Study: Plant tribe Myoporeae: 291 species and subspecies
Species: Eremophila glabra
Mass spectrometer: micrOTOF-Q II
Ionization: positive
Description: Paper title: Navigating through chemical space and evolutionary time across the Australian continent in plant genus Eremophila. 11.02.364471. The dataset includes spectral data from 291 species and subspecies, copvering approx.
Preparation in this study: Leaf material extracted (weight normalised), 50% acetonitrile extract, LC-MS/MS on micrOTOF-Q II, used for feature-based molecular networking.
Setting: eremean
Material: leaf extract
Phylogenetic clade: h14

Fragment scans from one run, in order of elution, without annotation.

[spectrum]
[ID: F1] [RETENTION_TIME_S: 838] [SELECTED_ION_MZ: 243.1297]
Mass,intensity
69.068,0.054
145.071,0.062
145.102,0.202
147.082,0.073
155.084,0.076
158.074,0.085
159.085,0.233
160.093,0.173
161.100,0.130
172.086,0.134
173.096,1.000
174.101,0.115
182.104,0.057
185.097,0.127
186.104,0.120
187.087,0.082
187.121,0.100
199.074,0.052
200.120,0.070
201.089,0.175
210.095,0.060
215.145,0.681
216.147,0.132
228.117,0.106
228.174,0.055

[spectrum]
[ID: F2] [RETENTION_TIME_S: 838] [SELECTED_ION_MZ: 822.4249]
Mass,intensity
159.081,0.030
225.130,0.030
243.139,0.144
271.207,0.033
281.190,0.090
299.201,1.000
300.203,0.242
301.202,0.025
316.233,0.033
317.219,0.064
318.232,0.026
403.212,0.031
404.197,0.021
404.231,0.028
420.238,0.817
421.240,0.222
422.239,0.037
422.293,0.024
477.167,0.024
579.393,0.025
597.393,0.033
749.558,0.023

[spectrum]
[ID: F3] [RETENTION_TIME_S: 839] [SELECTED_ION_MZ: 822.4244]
Mass,intensity
189.086,0.024
225.135,0.020
243.139,0.078
281.194,0.072
282.193,0.037
299.201,1.000
300.205,0.141
316.214,0.022
317.225,0.039
403.208,0.024
420.237,0.569
421.245,0.131
422.256,0.037

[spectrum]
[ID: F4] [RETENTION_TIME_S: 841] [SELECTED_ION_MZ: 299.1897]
Mass,intensity
69.070,0.300
159.080,0.359
161.097,0.944
171.084,0.354
172.086,0.186
173.096,0.786
175.113,0.174
185.096,0.393
187.113,0.896
189.091,0.447
190.093,0.149
199.115,0.386
201.127,0.429
210.103,0.205
211.111,0.333
213.127,0.251
215.143,0.281
225.128,0.792
226.135,0.151
227.139,0.169
229.160,0.203
239.145,0.536
241.154,0.213
243.138,0.159
255.178,0.193
271.210,0.290
281.192,1.000
282.194,0.263

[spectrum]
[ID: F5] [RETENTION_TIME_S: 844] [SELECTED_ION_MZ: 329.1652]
Mass,intensity
67.053,0.088
69.069,0.089
81.069,0.124
83.084,0.113
95.085,0.084
109.102,1.000
147.082,0.098
159.083,0.129
175.076,0.137
177.058,0.106
187.075,0.108
191.068,0.166
203.072,0.147
205.086,0.154
211.111,0.100
213.103,0.078
215.106,0.074
217.087,0.147
219.067,0.080
225.119,0.067
229.091,0.079
231.072,0.117
231.098,0.122
245.116,0.098
257.107,0.121
273.106,0.090
311.163,0.134
313.175,0.124

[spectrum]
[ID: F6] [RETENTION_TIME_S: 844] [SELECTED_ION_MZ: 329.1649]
Mass,intensity
69.071,0.182
81.071,0.109
83.084,0.118
95.086,0.140
97.101,0.091
109.102,1.000
147.082,0.220
159.081,0.320
173.093,0.086
175.076,0.174
185.056,0.110
187.078,0.132
191.071,0.314
199.080,0.109
203.072,0.108
205.048,0.136
205.087,0.241
217.081,0.097
218.094,0.086
219.070,0.093
229.083,0.245
231.104,0.148
241.084,0.095
255.103,0.098
285.189,0.099
311.167,0.133
313.187,0.245
327.162,0.100

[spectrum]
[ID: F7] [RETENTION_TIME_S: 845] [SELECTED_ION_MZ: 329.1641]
Mass,intensity
67.054,0.193
83.087,0.169
95.086,0.209
109.101,1.000
147.079,0.185
159.078,0.245
173.095,0.125
175.073,0.127
187.081,0.139
189.055,0.170
191.073,0.221
203.070,0.299
205.047,0.119
205.086,0.168
211.110,0.135
215.069,0.145
217.051,0.136
217.085,0.196
219.070,0.173
229.091,0.180
231.063,0.144
231.099,0.115
239.102,0.125
255.098,0.168
257.112,0.115
311.161,0.193
313.183,0.221
327.163,0.140

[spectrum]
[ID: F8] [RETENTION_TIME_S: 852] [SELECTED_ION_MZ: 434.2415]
Mass,intensity
69.032,0.078
125.095,1.000
126.098,0.087
127.111,0.141
161.096,0.092
173.095,0.114
175.111,0.099
185.101,0.058
188.142,0.058
199.109,0.052
211.109,0.050
223.114,0.054
224.112,0.053
225.129,0.080
227.167,0.053
239.145,0.065
250.128,0.062
255.208,0.089
279.177,0.215
280.173,0.053
281.191,0.056
283.222,0.084
297.183,0.055
297.230,0.058
299.202,0.141
341.274,0.052

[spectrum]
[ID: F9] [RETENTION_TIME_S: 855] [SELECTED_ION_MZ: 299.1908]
Mass,intensity
69.070,0.249
105.070,0.154
109.102,0.156
131.085,0.166
133.099,0.152
145.101,0.170
159.081,0.503
161.097,1.000
173.098,0.596
185.099,0.147
187.073,0.150
187.112,0.549
189.091,0.159
189.124,0.188
197.091,0.201
199.118,0.178
201.128,0.440
210.104,0.168
211.116,0.180
215.105,0.154
215.144,0.357
225.130,0.333
229.160,0.139
239.141,0.326
252.147,0.154
255.171,0.262
271.208,0.211
281.192,0.578

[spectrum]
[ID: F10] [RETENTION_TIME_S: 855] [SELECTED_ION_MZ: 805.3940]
Mass,intensity
161.095,0.049
173.097,0.030
187.080,0.070
189.092,0.067
190.091,0.021
243.140,0.062
257.188,0.024
271.207,0.065
281.191,0.106
282.193,0.030
297.188,0.113
298.185,0.029
299.201,1.000
300.203,0.203
301.216,0.026
541.331,0.081
542.326,0.039
579.386,0.131
580.388,0.048
580.463,0.025
597.391,0.288
598.396,0.166
599.401,0.031

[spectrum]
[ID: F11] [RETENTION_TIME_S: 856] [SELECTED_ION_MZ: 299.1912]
Mass,intensity
109.101,0.121
159.080,0.386
161.060,0.158
161.096,1.000
162.099,0.127
171.079,0.135
172.086,0.107
173.097,0.545
175.112,0.123
185.096,0.132
187.114,0.464
188.114,0.106
189.095,0.140
189.127,0.116
197.096,0.097
199.111,0.142
201.094,0.113
201.130,0.359
210.101,0.119
211.113,0.124
215.145,0.243
225.127,0.380
229.161,0.112
239.153,0.104
243.137,0.133
271.204,0.214
281.192,0.560
282.195,0.142

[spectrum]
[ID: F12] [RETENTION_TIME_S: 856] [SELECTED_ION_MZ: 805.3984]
Mass,intensity
161.097,0.065
187.075,0.067
189.091,0.066
229.125,0.025
243.141,0.074
271.207,0.046
281.189,0.093
297.186,0.124
298.194,0.024
299.201,1.000
300.205,0.188
301.209,0.021
541.331,0.060
542.338,0.037
579.385,0.120
580.390,0.040
597.397,0.298
598.400,0.118
599.399,0.034

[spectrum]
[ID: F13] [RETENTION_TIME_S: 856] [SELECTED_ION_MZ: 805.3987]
Mass,intensity
161.096,0.055
187.076,0.047
189.092,0.076
243.138,0.068
271.206,0.045
281.192,0.099
297.186,0.127
298.189,0.027
299.201,1.000
300.206,0.198
541.332,0.073
542.339,0.028
579.384,0.108
580.387,0.054
597.391,0.281
598.398,0.129
599.403,0.024

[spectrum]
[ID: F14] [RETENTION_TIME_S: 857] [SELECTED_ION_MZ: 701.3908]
Mass,intensity
111.115,0.088
161.095,0.093
171.081,0.119
187.076,0.453
189.095,0.074
215.109,0.082
215.138,0.077
225.123,0.114
229.126,0.146
241.123,0.090
243.138,0.144
281.187,0.096
297.183,0.754
298.186,0.153
299.199,0.484
300.216,0.116
301.218,0.309
313.214,0.124
485.266,0.194
486.306,0.074
541.331,0.468
542.342,0.115
569.420,0.099
579.385,0.527
580.382,0.244
597.390,1.000
598.400,0.463
599.386,0.090

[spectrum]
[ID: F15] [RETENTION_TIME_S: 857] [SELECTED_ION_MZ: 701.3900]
Mass,intensity
161.098,0.084
171.081,0.132
173.098,0.113
187.075,0.456
189.095,0.137
241.132,0.087
243.142,0.135
281.191,0.089
285.219,0.078
297.188,0.552
298.194,0.141
298.232,0.079
299.199,0.314
300.206,0.086
301.214,0.205
409.303,0.074
485.267,0.113
486.258,0.074
523.301,0.081
541.338,0.279
542.338,0.150
569.403,0.158
579.382,0.483
580.386,0.267
581.386,0.101
597.397,1.000
598.406,0.416
599.411,0.140

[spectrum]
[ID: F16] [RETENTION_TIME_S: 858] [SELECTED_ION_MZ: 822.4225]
Mass,intensity
189.111,0.038
243.139,0.074
281.189,0.080
299.201,1.000
299.333,0.031
300.203,0.170
301.212,0.030
338.331,0.021
420.241,0.606
421.240,0.155
422.231,0.047
547.916,0.021
597.387,0.027

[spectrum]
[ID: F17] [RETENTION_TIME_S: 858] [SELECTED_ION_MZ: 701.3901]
Mass,intensity
109.099,0.097
161.097,0.103
187.077,0.408
189.093,0.145
215.141,0.076
225.124,0.118
229.120,0.081
241.120,0.098
243.150,0.115
271.209,0.088
281.188,0.091
297.185,0.728
298.193,0.137
299.199,0.404
301.217,0.178
313.219,0.084
409.313,0.096
457.271,0.118
485.270,0.140
485.329,0.075
541.342,0.315
542.334,0.110
579.386,0.524
580.390,0.251
581.385,0.119
597.394,1.000
598.395,0.512
599.396,0.156

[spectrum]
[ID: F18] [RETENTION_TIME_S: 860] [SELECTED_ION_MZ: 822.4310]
Mass,intensity
243.131,0.049
271.210,0.039
281.189,0.077
299.202,1.000
300.199,0.257
316.227,0.064
317.225,0.036
404.227,0.029
420.241,0.695
421.247,0.158
422.249,0.032
542.356,0.025

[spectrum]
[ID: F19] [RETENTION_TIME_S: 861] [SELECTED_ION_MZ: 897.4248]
Mass,intensity
159.076,0.079
163.040,0.127
181.047,0.085
191.069,0.245
203.069,1.000
204.072,0.118
205.089,0.306
206.090,0.056
206.201,0.065
217.080,0.078
219.111,0.136
233.144,0.062
239.119,0.051
245.121,0.290
245.184,0.056
259.132,0.376
260.135,0.084
273.155,0.078
299.195,0.066
315.196,0.970
316.199,0.218
596.396,0.073

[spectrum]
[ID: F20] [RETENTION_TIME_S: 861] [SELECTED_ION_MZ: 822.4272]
Mass,intensity
189.088,0.044
243.137,0.031
299.200,1.000
300.206,0.241
301.202,0.031
420.238,0.585
421.239,0.119
597.318,0.028

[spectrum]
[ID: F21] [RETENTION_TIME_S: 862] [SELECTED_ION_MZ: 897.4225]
Mass,intensity
109.100,0.052
125.128,0.043
163.037,0.152
191.071,0.202
192.071,0.046
203.070,0.693
204.075,0.108
205.084,0.344
205.205,0.045
206.086,0.038
217.089,0.091
219.102,0.107
231.102,0.053
245.118,0.250
245.185,0.038
246.116,0.042
253.927,0.037
259.129,0.387
259.172,0.153
260.140,0.060
315.196,1.000
316.198,0.158
477.248,0.042
495.255,0.053

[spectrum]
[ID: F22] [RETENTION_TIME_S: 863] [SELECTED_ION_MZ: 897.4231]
Mass,intensity
159.090,0.064
163.038,0.145
181.062,0.067
191.073,0.216
203.070,0.983
204.080,0.138
205.089,0.223
217.089,0.049
219.106,0.088
231.102,0.054
245.118,0.226
259.130,0.500
260.137,0.069
299.194,0.065
315.194,1.000
316.200,0.325
495.239,0.073
496.282,0.051
595.375,0.055

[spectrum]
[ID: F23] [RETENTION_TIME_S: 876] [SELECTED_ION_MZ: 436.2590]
Mass,intensity
69.073,0.083
81.069,0.078
95.085,0.050
109.101,0.133
121.065,0.054
123.118,0.047
147.080,0.064
159.083,0.064
161.100,0.186
173.097,0.481
174.097,0.057
175.114,1.000
176.114,0.142
185.096,0.167
186.102,0.041
187.115,0.108
191.109,0.039
199.115,0.073
201.123,0.038
213.126,0.049
214.127,0.039
227.143,0.612
228.148,0.099
241.165,0.109
245.154,0.086
283.206,0.410
284.220,0.075
301.216,0.051

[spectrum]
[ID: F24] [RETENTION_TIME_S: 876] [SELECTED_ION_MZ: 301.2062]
Mass,intensity
69.070,0.246
81.072,0.113
95.087,0.122
109.101,0.250
145.101,0.151
147.083,0.111
159.086,0.148
159.115,0.126
161.098,0.316
171.083,0.188
172.084,0.115
173.094,1.000
175.114,0.273
185.098,0.631
186.101,0.119
187.110,0.168
189.091,0.140
199.111,0.428
201.125,0.141
201.165,0.265
213.130,0.319
215.140,0.118
215.182,0.203
227.145,0.737
228.145,0.162
241.162,0.172
283.207,0.619
284.212,0.180

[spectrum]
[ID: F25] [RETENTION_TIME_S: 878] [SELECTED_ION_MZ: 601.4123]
Mass,intensity
171.083,0.323
173.098,0.246
175.114,0.215
185.096,0.126
191.112,0.159
199.116,0.225
215.146,0.138
225.134,0.131
227.142,0.187
229.159,0.264
231.183,0.100
239.144,0.178
241.162,0.172
243.173,0.143
245.151,0.275
281.191,0.280
283.205,0.415
285.219,0.274
286.229,0.127
297.232,0.162
339.260,0.124
340.262,0.109
453.275,0.122
565.400,1.000
566.404,0.446
583.417,0.896
584.414,0.396
585.416,0.122

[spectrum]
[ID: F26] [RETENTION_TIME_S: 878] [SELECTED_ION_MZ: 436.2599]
Mass,intensity
69.070,0.069
81.070,0.046
95.085,0.054
109.100,0.174
111.116,0.052
121.065,0.044
123.116,0.042
147.080,0.039
159.079,0.045
161.097,0.165
173.095,0.370
174.098,0.056
175.112,1.000
176.115,0.125
185.096,0.138
187.113,0.101
189.092,0.062
191.111,0.035
199.113,0.124
201.132,0.061
213.130,0.098
215.139,0.033
227.144,0.696
228.147,0.152
241.160,0.070
245.158,0.136
283.206,0.433
284.210,0.100

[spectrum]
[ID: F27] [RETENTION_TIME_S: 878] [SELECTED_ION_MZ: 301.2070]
Mass,intensity
69.070,0.285
81.069,0.166
95.086,0.139
109.101,0.391
145.103,0.170
147.081,0.117
159.079,0.226
161.097,0.332
171.083,0.209
173.097,1.000
174.100,0.190
175.112,0.411
185.097,0.982
186.102,0.155
187.113,0.255
189.092,0.223
199.113,0.369
201.129,0.113
201.161,0.115
212.122,0.136
213.128,0.439
214.135,0.107
215.146,0.203
227.144,0.919
228.146,0.179
241.163,0.338
283.205,0.746
284.206,0.183

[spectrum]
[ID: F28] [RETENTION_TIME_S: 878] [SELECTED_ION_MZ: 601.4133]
Mass,intensity
171.080,0.268
173.095,0.190
175.112,0.249
185.097,0.108
189.126,0.138
199.112,0.085
213.133,0.113
215.141,0.129
225.127,0.155
227.144,0.264
229.158,0.192
239.144,0.135
241.155,0.156
245.151,0.123
253.156,0.084
281.189,0.189
283.209,0.344
285.220,0.275
295.212,0.085
297.214,0.156
339.271,0.080
393.308,0.093
453.276,0.093
565.407,1.000
566.409,0.366
567.408,0.112
583.414,0.861
584.414,0.291

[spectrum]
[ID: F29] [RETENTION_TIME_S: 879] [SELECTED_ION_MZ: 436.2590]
Mass,intensity
69.069,0.061
95.085,0.055
109.103,0.132
123.118,0.059
147.081,0.036
159.082,0.051
161.098,0.150
162.097,0.038
173.096,0.351
174.100,0.075
175.112,1.000
176.115,0.146
185.098,0.169
187.112,0.103
189.124,0.033
191.111,0.032
199.111,0.143
201.131,0.043
213.128,0.078
215.144,0.034
227.143,0.724
228.148,0.111
241.159,0.109
242.164,0.033
245.154,0.133
283.207,0.469
284.212,0.099
301.219,0.037

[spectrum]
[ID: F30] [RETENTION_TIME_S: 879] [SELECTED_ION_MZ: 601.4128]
Mass,intensity
171.082,0.221
173.094,0.208
175.111,0.345
189.130,0.109
213.127,0.153
215.142,0.148
225.128,0.103
227.146,0.180
229.164,0.150
239.142,0.165
241.157,0.170
243.168,0.102
245.175,0.088
253.157,0.089
255.166,0.098
281.190,0.187
283.204,0.425
284.227,0.083
285.224,0.217
295.203,0.098
297.218,0.144
339.268,0.097
565.406,1.000
566.408,0.476
567.418,0.094
583.415,0.769
584.423,0.336
585.403,0.098

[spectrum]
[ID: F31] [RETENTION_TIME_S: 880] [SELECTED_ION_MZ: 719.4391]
Mass,intensity
69.070,0.067
171.083,0.073
173.095,0.094
175.111,0.111
215.142,0.087
225.123,0.085
227.148,0.071
229.160,0.129
229.205,0.073
245.155,0.077
253.168,0.049
254.167,0.065
281.188,0.181
283.209,0.163
284.214,0.059
285.219,0.107
299.257,0.061
393.306,0.054
456.315,0.052
509.318,0.052
565.406,1.000
566.406,0.488
567.420,0.151
583.416,0.692
584.418,0.242
585.414,0.065
601.418,0.052
602.430,0.055

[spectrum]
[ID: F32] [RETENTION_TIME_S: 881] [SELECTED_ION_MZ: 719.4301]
Mass,intensity
123.120,0.076
171.080,0.089
173.096,0.093
175.109,0.131
215.145,0.098
227.143,0.115
229.160,0.110
231.177,0.124
239.166,0.069
241.157,0.068
245.161,0.077
267.163,0.065
279.172,0.067
281.192,0.253
283.201,0.254
285.225,0.129
297.213,0.082
393.319,0.065
394.299,0.065
510.331,0.074
565.401,1.000
566.416,0.585
567.406,0.136
583.420,0.646
583.504,0.240
584.418,0.459
585.413,0.069
601.411,0.103

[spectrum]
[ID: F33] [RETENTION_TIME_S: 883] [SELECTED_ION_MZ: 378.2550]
Mass,intensity
69.068,0.068
95.085,0.065
109.108,0.066
121.062,0.076
123.115,0.104
137.129,0.060
161.101,0.146
171.083,0.105
173.096,0.507
174.104,0.071
175.113,1.000
176.116,0.268
185.094,0.309
186.093,0.059
187.111,0.105
199.110,0.194
209.124,0.084
212.111,0.071
213.129,0.171
227.146,0.738
228.150,0.098
241.160,0.088
242.155,0.066
245.150,0.116
283.211,0.308
284.210,0.138
302.216,0.067
376.256,0.115

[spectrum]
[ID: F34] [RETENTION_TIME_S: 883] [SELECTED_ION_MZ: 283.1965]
Mass,intensity
67.055,0.060
69.070,0.145
81.067,0.079
95.085,0.085
109.100,0.097
131.085,0.055
145.098,0.055
157.100,0.099
159.080,0.133
161.098,0.118
171.083,0.102
172.090,0.075
173.095,0.269
175.112,0.145
185.096,1.000
186.099,0.093
187.114,0.067
197.142,0.055
199.115,0.194
200.115,0.073
201.120,0.064
201.168,0.050
212.118,0.172
213.127,0.161
227.145,0.503
228.151,0.095
241.158,0.113
254.163,0.071

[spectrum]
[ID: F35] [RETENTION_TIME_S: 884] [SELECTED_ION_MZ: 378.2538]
Mass,intensity
69.069,0.042
81.068,0.127
95.088,0.040
109.100,0.163
123.118,0.038
147.080,0.043
159.080,0.110
161.098,0.240
171.081,0.043
173.096,0.446
174.097,0.094
175.112,1.000
176.115,0.138
185.098,0.255
186.101,0.036
187.113,0.115
188.107,0.035
199.112,0.141
201.129,0.071
213.126,0.131
227.146,0.559
228.145,0.095
241.156,0.086
245.153,0.088
283.205,0.299
284.205,0.090
301.216,0.036
376.267,0.063

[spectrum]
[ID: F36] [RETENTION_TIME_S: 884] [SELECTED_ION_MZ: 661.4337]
Mass,intensity
111.115,0.128
171.086,0.132
173.098,0.096
175.111,0.220
201.128,0.096
215.143,0.085
225.126,0.130
227.141,0.213
228.159,0.070
229.158,0.167
231.171,0.071
239.144,0.073
241.158,0.092
245.153,0.110
279.172,0.097
281.189,0.318
283.204,0.434
284.213,0.092
285.224,0.168
301.220,0.162
325.250,0.100
363.259,0.069
441.260,0.075
565.405,1.000
566.414,0.470
567.412,0.075
583.415,0.634
584.429,0.195

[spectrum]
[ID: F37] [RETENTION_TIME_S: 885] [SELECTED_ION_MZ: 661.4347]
Mass,intensity
111.117,0.111
123.116,0.089
171.082,0.134
173.094,0.143
175.112,0.213
199.114,0.097
213.127,0.096
225.127,0.132
227.150,0.100
229.161,0.154
231.167,0.097
245.155,0.118
253.163,0.100
255.209,0.083
281.193,0.259
282.202,0.107
283.208,0.349
284.209,0.110
285.223,0.198
286.225,0.091
301.221,0.150
455.306,0.084
509.325,0.093
565.411,1.000
566.411,0.443
567.415,0.134
583.416,0.446
584.424,0.190

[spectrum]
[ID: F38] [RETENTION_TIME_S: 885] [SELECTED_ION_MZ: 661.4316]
Mass,intensity
109.100,0.104
161.098,0.087
171.081,0.209
173.099,0.110
175.114,0.237
215.146,0.094
225.131,0.158
227.142,0.233
229.163,0.151
231.174,0.113
241.162,0.078
245.155,0.079
255.177,0.078
255.212,0.089
281.194,0.221
283.209,0.362
284.212,0.090
285.224,0.238
297.228,0.093
301.219,0.349
302.219,0.097
315.090,0.078
509.339,0.077
565.406,1.000
566.413,0.489
567.419,0.121
583.415,0.620
584.422,0.207

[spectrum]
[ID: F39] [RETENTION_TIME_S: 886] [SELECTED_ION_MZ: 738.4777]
Mass,intensity
109.102,0.030
173.096,0.037
175.109,0.080
189.094,0.028
227.142,0.117
245.151,0.033
283.206,0.365
284.213,0.074
285.216,0.028
301.215,0.316
302.226,0.042
303.223,0.028
318.241,0.063
378.264,1.000
379.266,0.194
380.295,0.024

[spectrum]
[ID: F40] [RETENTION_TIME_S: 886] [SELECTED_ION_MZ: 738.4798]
Mass,intensity
109.097,0.040
173.094,0.034
175.111,0.080
227.146,0.094
245.157,0.039
283.207,0.340
284.212,0.085
287.188,0.027
301.215,0.297
302.226,0.056
315.145,0.029
315.271,0.028
318.241,0.079
378.263,1.000
379.267,0.302
380.266,0.068

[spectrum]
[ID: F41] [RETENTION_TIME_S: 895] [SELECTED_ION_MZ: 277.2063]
Mass,intensity
67.054,0.158
77.042,0.079
79.055,0.745
80.056,0.069
81.069,0.302
83.086,0.080
91.054,0.332
92.049,0.051
93.071,1.000
94.073,0.090
95.085,0.184
101.098,0.073
105.068,0.172
106.079,0.062
107.086,0.348
108.086,0.063
109.102,0.110
111.043,0.063
119.088,0.095
121.101,0.373
123.111,0.065
131.087,0.065
135.118,0.225
147.121,0.067
149.134,0.085

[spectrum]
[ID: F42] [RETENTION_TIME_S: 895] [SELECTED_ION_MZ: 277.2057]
Mass,intensity
67.055,0.295
69.073,0.090
77.036,0.124
79.054,0.775
80.056,0.133
81.070,0.221
83.079,0.102
91.053,0.377
92.058,0.175
93.070,1.000
94.072,0.070
97.065,0.054
97.101,0.073
98.103,0.055
105.069,0.155
107.086,0.592
119.087,0.057
121.100,0.397
123.121,0.059
134.107,0.054
135.115,0.216
149.135,0.113
207.133,0.057
249.157,0.056

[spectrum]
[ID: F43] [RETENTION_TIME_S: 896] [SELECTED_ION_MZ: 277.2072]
Mass,intensity
67.054,0.159
69.069,0.133
77.039,0.182
79.054,0.803
81.070,0.317
83.086,0.116
91.055,0.296
93.070,1.000
94.075,0.063
95.087,0.257
105.071,0.130
107.086,0.453
109.099,0.063
119.086,0.122
121.102,0.270
133.101,0.085
135.119,0.166
143.084,0.051
149.132,0.051

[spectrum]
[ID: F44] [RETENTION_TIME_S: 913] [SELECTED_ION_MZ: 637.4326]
Mass,intensity
189.167,0.095
190.162,0.026
201.162,0.076
255.210,0.129
256.216,0.027
265.215,0.028
273.218,0.022
283.209,0.048
301.217,1.000
302.221,0.233
303.224,0.027

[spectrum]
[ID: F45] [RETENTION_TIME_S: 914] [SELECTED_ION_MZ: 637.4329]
Mass,intensity
189.162,0.062
201.166,0.052
227.186,0.029
255.210,0.110
283.210,0.032
301.216,1.000
302.218,0.193
303.228,0.023

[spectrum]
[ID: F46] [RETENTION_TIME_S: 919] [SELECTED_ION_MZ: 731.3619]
Mass,intensity
161.094,0.250
189.092,0.113
191.070,0.091
229.114,0.113
243.145,0.100
245.089,0.084
247.099,0.089
255.100,0.081
273.103,0.125
281.186,0.222
282.193,0.123
297.188,0.128
299.202,0.620
300.202,0.154
301.182,0.092
311.157,0.169
329.175,1.000
330.171,0.198
347.188,0.802
348.196,0.159
367.184,0.098
385.208,0.090
415.179,0.448
416.175,0.118
609.354,0.103
609.416,0.090
627.382,0.106
713.390,0.100

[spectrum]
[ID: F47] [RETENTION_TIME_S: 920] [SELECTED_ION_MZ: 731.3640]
Mass,intensity
69.069,0.102
159.077,0.096
161.093,0.189
189.090,0.111
219.057,0.161
225.125,0.076
229.128,0.063
243.133,0.086
245.109,0.076
271.218,0.097
281.188,0.372
285.181,0.094
299.199,0.580
300.208,0.080
311.158,0.142
329.173,1.000
329.330,0.066
330.178,0.250
347.187,0.768
348.191,0.224
385.207,0.110
415.183,0.374
415.240,0.113
416.178,0.132
609.354,0.142
627.356,0.114
713.345,0.070
714.344,0.067

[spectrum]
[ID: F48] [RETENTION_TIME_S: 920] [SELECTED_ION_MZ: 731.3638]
Mass,intensity
161.099,0.128
189.096,0.098
191.077,0.058
215.107,0.069
219.078,0.069
243.135,0.093
255.099,0.080
257.193,0.069
259.110,0.055
271.206,0.166
273.109,0.099
281.195,0.237
299.201,0.717
300.199,0.233
311.169,0.103
312.163,0.061
329.175,1.000
330.183,0.294
347.189,0.692
348.186,0.207
385.198,0.110
415.175,0.312
416.183,0.150
609.356,0.054
627.365,0.119
628.353,0.069
713.389,0.066
731.368,0.133

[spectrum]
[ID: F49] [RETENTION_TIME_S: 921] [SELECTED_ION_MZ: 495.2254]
Mass,intensity
69.070,0.073
111.115,0.103
145.063,0.072
147.079,0.043
163.040,0.216
173.061,0.043
175.117,0.053
177.054,0.152
182.230,0.043
189.053,0.074
191.071,1.000
192.074,0.081
201.126,0.093
203.071,0.133
205.090,0.112
206.094,0.054
211.070,0.044
213.119,0.044
217.087,0.058
231.118,0.093
245.119,0.149
247.130,0.067
259.134,0.061
270.292,0.050
315.183,0.070

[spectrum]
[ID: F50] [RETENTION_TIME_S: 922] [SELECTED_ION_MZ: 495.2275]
Mass,intensity
69.073,0.045
83.087,0.036
111.123,0.059
123.116,0.034
147.079,0.075
159.080,0.074
161.090,0.071
163.039,0.267
164.051,0.034
173.065,0.030
177.064,0.065
189.056,0.053
191.071,1.000
192.073,0.171
203.072,0.172
205.088,0.140
213.094,0.040
217.093,0.038
219.125,0.047
231.110,0.133
232.113,0.030
245.119,0.071
247.126,0.051
273.148,0.031
297.186,0.039
298.191,0.032
315.197,0.073
316.208,0.040

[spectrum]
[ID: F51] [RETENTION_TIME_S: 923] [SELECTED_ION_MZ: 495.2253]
Mass,intensity
69.071,0.041
111.115,0.050
112.118,0.026
145.068,0.033
147.084,0.054
159.087,0.032
161.100,0.032
163.038,0.163
164.045,0.044
173.060,0.027
175.107,0.025
177.056,0.075
189.053,0.061
191.072,1.000
192.077,0.092
203.067,0.114
205.086,0.229
206.091,0.042
215.153,0.032
216.149,0.026
217.088,0.061
231.105,0.084
245.117,0.092
246.114,0.045
259.149,0.043
297.180,0.046
315.201,0.062
316.208,0.027
